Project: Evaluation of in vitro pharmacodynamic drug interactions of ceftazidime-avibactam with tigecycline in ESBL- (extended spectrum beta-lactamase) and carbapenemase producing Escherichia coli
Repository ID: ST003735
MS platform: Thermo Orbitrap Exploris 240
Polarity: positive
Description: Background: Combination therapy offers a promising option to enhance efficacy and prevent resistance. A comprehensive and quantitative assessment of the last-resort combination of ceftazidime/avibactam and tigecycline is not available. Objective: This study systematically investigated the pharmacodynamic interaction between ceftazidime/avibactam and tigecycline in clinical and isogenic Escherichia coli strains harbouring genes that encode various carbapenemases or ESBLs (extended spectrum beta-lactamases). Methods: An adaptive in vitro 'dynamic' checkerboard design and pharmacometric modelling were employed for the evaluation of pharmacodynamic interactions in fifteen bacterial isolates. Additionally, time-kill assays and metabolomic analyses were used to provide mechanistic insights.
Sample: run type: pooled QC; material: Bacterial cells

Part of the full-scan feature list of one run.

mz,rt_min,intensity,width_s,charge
258.183,4.91,1.1e6,5,-
504.274,4.91,7.9e5,10,-
608.364,4.91,5.8e5,14,-
256.183,4.92,1.8e6,6,-
670.343,4.92,6.0e5,6,-
632.337,4.92,5.4e5,16,-
132.082,4.94,1.8e6,6,-
256.185,4.94,1.8e6,7,-
132.095,4.94,8.2e5,24,-
256.234,4.94,5.8e5,6,-
288.191,4.95,4.7e6,15,1
642.348,4.95,7.8e5,15,-
132.098,4.97,5.5e6,9,-
197.128,4.97,1.7e6,9,-
132.092,4.97,7.6e5,12,-
581.337,4.97,6.5e5,32,-
64.045,4.97,5.6e5,6,-
373.255,4.97,5.5e5,7,-
257.174,4.98,4.2e6,9,-
234.149,4.98,3.6e6,24,-
503.270,4.98,3.4e6,14,-
326.147,4.98,2.4e6,14,-
291.133,4.98,1.4e6,10,-
87.093,4.98,1.2e6,15,-
171.113,4.98,1.1e6,14,-
418.173,4.98,6.3e5,9,-
636.359,4.98,5.8e5,11,-
380.218,5.00,3.3e6,10,1
158.117,5.00,2.5e6,31,-
334.176,5.00,2.2e6,23,-
492.212,5.00,2.1e6,8,1
336.191,5.00,2.0e6,11,-
256.169,5.00,1.8e6,7,-
598.323,5.00,1.5e6,11,1
626.397,5.00,1.4e6,8,1
256.165,5.00,1.2e6,13,-
319.116,5.00,1.1e6,7,-
447.202,5.00,1.0e6,8,-
440.213,5.00,9.2e5,10,-
563.354,5.00,7.5e5,6,-
378.202,5.00,6.9e5,12,-
388.198,5.00,6.7e5,9,-
388.130,5.00,6.7e5,10,-
254.151,5.01,2.2e6,8,-
409.184,5.01,2.1e6,16,-
591.280,5.01,1.5e6,7,-
374.147,5.01,9.8e5,9,-
367.105,5.01,7.7e5,7,-
186.112,5.01,7.6e5,13,-
293.160,5.01,7.2e5,13,-
143.118,5.01,6.7e5,18,-
254.164,5.03,4.5e6,6,-
132.106,5.03,4.1e6,6,-
132.107,5.03,2.7e6,4,-
230.186,5.03,1.7e6,10,-
557.296,5.03,7.3e5,10,-
254.107,5.03,6.8e5,9,-
145.133,5.03,5.4e5,15,-
132.105,5.05,5.8e6,7,-
255.158,5.05,4.8e6,12,1
200.164,5.05,2.7e6,17,1
195.113,5.05,2.5e6,13,-
86.098,5.05,2.4e6,7,-
580.333,5.05,1.8e6,32,-
599.375,5.05,1.1e6,10,-
393.210,5.05,8.6e5,15,-
63.541,5.05,6.7e5,9,-
657.291,5.05,5.6e5,6,-
564.338,5.06,9.3e5,10,-
622.344,5.06,6.7e5,11,-
734.317,5.06,6.3e5,4,-
235.152,5.06,5.8e5,27,-
414.234,5.06,5.5e5,21,-
633.359,5.08,3.3e6,9,1
624.382,5.08,2.0e6,8,1
725.338,5.08,1.2e6,5,-
160.108,5.08,1.1e6,10,-
582.295,5.08,9.9e5,11,1
673.391,5.08,6.0e5,6,-
664.413,5.08,5.6e5,9,-
74.060,5.09,2.2e6,5,-
254.152,5.09,2.1e6,13,-
390.169,5.09,1.6e6,10,1
254.217,5.09,6.1e5,7,-
254.154,5.11,1.7e6,5,-
372.176,5.11,1.5e6,26,-
281.098,5.11,9.2e5,10,-
302.207,5.12,1.5e6,14,1
74.060,5.14,3.0e6,4,-
371.240,5.14,2.8e6,11,1
372.232,5.14,2.5e6,17,1
428.250,5.14,1.4e6,12,1
330.202,5.14,9.1e5,15,-
299.232,5.14,7.2e5,29,-
598.391,5.14,5.4e5,10,-
84.081,5.15,7.2e5,9,-
69.070,5.17,1.3e6,8,-
322.176,5.17,7.1e5,10,-
276.158,5.17,6.3e5,7,-
397.255,5.19,1.2e6,9,1
321.155,5.19,9.2e5,16,-
458.228,5.19,8.6e5,8,-
708.427,5.19,8.0e5,16,1
277.085,5.19,7.8e5,20,-
74.060,5.20,2.5e6,7,-
646.391,5.20,1.5e6,7,1
440.250,5.20,1.3e6,14,-
579.298,5.20,7.4e5,7,1
90.055,5.22,3.4e6,71,-
240.145,5.22,2.6e6,8,1
433.241,5.22,7.4e5,19,-
117.102,5.22,6.9e5,11,-
259.144,5.23,1.9e6,7,-
120.065,5.23,1.8e6,105,-
342.145,5.23,1.7e6,9,-
181.097,5.23,1.1e6,9,-
265.111,5.23,9.6e5,15,1
595.326,5.25,6.1e6,6,1
118.086,5.25,4.3e6,8,-
70.065,5.25,3.0e6,6,-
686.422,5.25,2.4e6,8,1
548.310,5.25,1.6e6,8,1
635.375,5.25,1.3e6,8,1
277.167,5.25,1.1e6,8,1
649.391,5.25,9.8e5,9,1
625.337,5.25,8.3e5,9,1
106.050,5.25,7.4e5,25,-
87.100,5.26,5.0e6,5,-
358.119,5.26,3.0e6,9,1
217.137,5.26,2.4e6,10,1
276.162,5.26,8.0e5,7,-
664.401,5.26,5.6e5,19,-
128.070,5.26,5.6e5,24,-
593.365,5.28,3.6e6,8,1
245.132,5.28,1.8e6,11,1
547.326,5.28,1.5e6,9,1
639.319,5.28,8.5e5,7,-
398.168,5.28,6.1e5,10,-
497.271,5.28,6.1e5,16,-
545.311,5.28,5.9e5,7,-
519.221,5.28,5.5e5,6,-
360.212,5.29,6.2e6,15,1
167.089,5.29,3.2e6,34,-
449.215,5.29,1.9e6,19,1
525.302,5.29,1.6e6,21,1
84.081,5.29,1.1e6,13,-
481.265,5.31,3.6e6,9,1
366.202,5.31,1.3e6,13,-
534.295,5.31,1.3e6,8,1
637.358,5.31,1.0e6,7,1
256.096,5.31,1.0e6,10,1
458.206,5.31,5.6e5,12,-
144.102,5.32,1.9e6,12,-
227.139,5.32,1.5e6,39,1
171.149,5.32,9.4e5,9,-
225.123,5.32,5.5e5,64,-
382.244,5.34,3.2e6,15,1
213.123,5.34,2.9e6,19,-
625.391,5.34,9.0e5,12,-
513.281,5.34,6.3e5,7,-
562.290,5.34,5.4e5,12,1
293.113,5.37,1.2e6,6,1
72.079,5.37,8.6e5,16,-
356.217,5.37,7.5e5,16,-
218.151,5.37,6.7e5,10,-
115.086,5.39,1.9e6,12,-
424.207,5.39,1.6e6,8,1
412.184,5.39,8.6e5,13,-
610.307,5.39,8.4e5,6,1
588.359,5.39,5.4e5,20,-
178.086,5.40,2.6e6,16,1
638.423,5.40,2.5e6,12,1
601.391,5.40,1.4e6,7,1
197.128,5.40,1.2e6,19,-
691.422,5.40,1.2e6,11,1
257.161,5.40,9.6e5,7,-
580.333,5.40,5.9e5,15,-
215.144,5.40,5.4e5,10,-
211.144,5.42,5.3e6,9,1
70.065,5.42,3.5e6,6,-
132.121,5.42,7.9e5,11,-
618.324,5.42,6.6e5,9,-
300.191,5.43,1.2e6,14,-
229.167,5.43,1.0e6,10,-
642.417,5.43,5.8e5,6,-
657.378,5.45,5.6e6,7,1
479.297,5.45,5.3e6,17,1
546.349,5.45,3.7e6,13,1
544.353,5.45,2.9e6,10,-
173.128,5.45,2.8e6,12,1
673.352,5.45,2.5e6,7,1
629.386,5.45,2.0e6,7,-
577.337,5.45,1.2e6,8,1
350.147,5.45,1.0e6,8,-
319.199,5.45,9.3e5,11,-
667.368,5.45,8.9e5,10,-
587.375,5.45,6.9e5,14,-
603.370,5.45,6.5e5,7,-
649.412,5.45,5.8e5,7,-
92.110,5.46,4.3e6,14,-
